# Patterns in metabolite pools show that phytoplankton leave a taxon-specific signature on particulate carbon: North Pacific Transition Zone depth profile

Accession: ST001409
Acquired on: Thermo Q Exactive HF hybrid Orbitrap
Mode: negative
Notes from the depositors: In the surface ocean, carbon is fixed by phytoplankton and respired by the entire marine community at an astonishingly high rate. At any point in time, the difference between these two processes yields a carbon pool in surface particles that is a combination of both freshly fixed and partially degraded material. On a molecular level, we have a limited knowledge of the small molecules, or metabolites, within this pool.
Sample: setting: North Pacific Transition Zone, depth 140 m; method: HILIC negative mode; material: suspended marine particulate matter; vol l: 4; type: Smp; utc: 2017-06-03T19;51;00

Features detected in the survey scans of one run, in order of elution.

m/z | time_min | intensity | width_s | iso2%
114.019 | 15.99 | 1.0e5 | 9 | -
158.008 | 16.00 | 1.2e5 | 25 | -
118.903 | 16.00 | 1.2e5 | 23 | -
138.019 | 16.00 | 9.1e4 | 17 | -
150.950 | 16.02 | 3.6e5 | 92 | -
98.973 | 16.02 | 2.0e5 | 43 | -
103.988 | 16.02 | 1.6e5 | 19 | -
60.957 | 16.03 | 3.6e5 | 42 | -
162.893 | 16.03 | 2.6e5 | 17 | -
160.892 | 16.03 | 1.4e5 | 18 | -
249.977 | 16.05 | 2.4e5 | 52 | -
120.954 | 16.05 | 1.8e5 | 81 | -
274.888 | 16.05 | 1.5e5 | 15 | -
107.933 | 16.05 | 9.0e4 | 5 | -
107.043 | 16.08 | 2.2e5 | 14 | -
105.045 | 16.08 | 2.0e5 | 20 | -
240.871 | 16.09 | 1.8e5 | 12 | -
61.009 | 16.09 | 1.6e5 | 24 | -
238.870 | 16.09 | 1.5e5 | 14 | -
97.963 | 16.09 | 9.1e4 | 5 | -
61.027 | 16.11 | 2.7e5 | 30 | -
105.935 | 16.11 | 1.5e5 | 21 | -
164.895 | 16.11 | 9.9e4 | 8 | -
237.871 | 16.12 | 1.3e5 | 14 | -
156.894 | 16.12 | 1.3e5 | 14 | -
176.932 | 16.12 | 1.1e5 | 16 | -
134.985 | 16.12 | 8.3e4 | 15 | -
60.974 | 16.14 | 1.8e5 | 26 | -
81.045 | 16.17 | 2.1e5 | 14 | -
216.830 | 16.17 | 1.1e5 | 4 | -
137.035 | 16.20 | 1.1e5 | 5 | -
99.969 | 16.20 | 1.0e5 | 8 | -
136.051 | 16.23 | 3.9e5 | 5 | -
134.035 | 16.23 | 3.4e5 | 19 | -
60.947 | 16.23 | 3.3e5 | 19 | -
163.062 | 16.23 | 3.2e5 | 27 | -
121.051 | 16.23 | 3.2e5 | 11 | -
131.035 | 16.23 | 3.1e5 | 18 | -
120.056 | 16.23 | 3.0e5 | 8 | -
118.040 | 16.23 | 2.9e5 | 11 | -
157.051 | 16.23 | 2.8e5 | 6 | -
159.067 | 16.23 | 2.8e5 | 8 | -
61.036 | 16.23 | 2.8e5 | 11 | -
130.040 | 16.23 | 2.8e5 | 4 | -
171.067 | 16.23 | 2.7e5 | 12 | -
98.024 | 16.23 | 2.4e5 | 9 | -
123.055 | 16.23 | 2.4e5 | 5 | -
150.067 | 16.23 | 2.3e5 | 6 | -
93.008 | 16.23 | 2.0e5 | 5 | -
186.078 | 16.23 | 1.8e5 | 7 | -
65.997 | 16.23 | 1.7e5 | 8 | -
110.035 | 16.23 | 1.5e5 | 7 | -
162.067 | 16.23 | 1.4e5 | 6 | -
118.903 | 16.23 | 1.1e5 | 6 | -
61.027 | 16.24 | 2.9e5 | 26 | -
101.060 | 16.24 | 2.1e5 | 33 | -
176.932 | 16.24 | 1.0e5 | 7 | -
61.005 | 16.30 | 1.7e5 | 19 | -
226.054 | 16.30 | 1.2e5 | 36 | -
143.071 | 16.30 | 1.1e5 | 8 | -
61.998 | 16.32 | 1.9e5 | 12 | -
184.007 | 16.33 | 1.2e5 | 37 | -
100.039 | 16.33 | 1.1e5 | 4 | -
122.951 | 16.33 | 8.4e4 | 9 | -
122.035 | 16.35 | 2.8e5 | 13 | -
105.045 | 16.35 | 2.3e5 | 13 | -
65.997 | 16.35 | 1.9e5 | 11 | -
150.067 | 16.35 | 1.9e5 | 4 | -
151.950 | 16.38 | 1.1e5 | 12 | -
134.985 | 16.38 | 1.0e5 | 10 | -
158.008 | 16.39 | 1.2e5 | 11 | -
108.936 | 16.41 | 1.3e5 | 10 | -
83.993 | 16.47 | 1.4e5 | 16 | -
60.957 | 16.51 | 3.1e5 | 32 | -
61.010 | 16.51 | 1.6e5 | 6 | -
64.000 | 16.51 | 1.2e5 | 9 | -
216.830 | 16.51 | 9.1e4 | 7 | -
157.015 | 16.53 | 1.6e5 | 125 | -
134.894 | 16.53 | 1.3e5 | 52 | -
193.973 | 16.53 | 1.3e5 | 11 | -
136.979 | 16.54 | 1.2e5 | 15 | -
162.976 | 16.54 | 8.5e4 | 9 | -
138.937 | 16.56 | 3.9e5 | 13 | -
60.948 | 16.56 | 2.8e5 | 26 | -
156.000 | 16.57 | 2.0e5 | 34 | -
132.867 | 16.59 | 1.1e5 | 12 | -
136.051 | 16.64 | 4.0e5 | 4 | -
68.013 | 16.64 | 3.7e5 | 5 | -
82.040 | 16.64 | 2.8e5 | 5 | -
130.040 | 16.64 | 2.1e5 | 17 | -
110.035 | 16.64 | 2.1e5 | 6 | -
81.045 | 16.64 | 1.9e5 | 12 | -
95.024 | 16.64 | 1.6e5 | 17 | -
61.002 | 16.65 | 2.5e5 | 5 | -
61.009 | 16.65 | 1.2e5 | 6 | -
161.979 | 16.67 | 1.0e5 | 15 | -
216.830 | 16.68 | 9.9e4 | 6 | -
112.922 | 16.70 | 1.3e5 | 6 | -
162.976 | 16.71 | 1.4e5 | 12 | -
112.998 | 16.71 | 1.0e5 | 7 | -
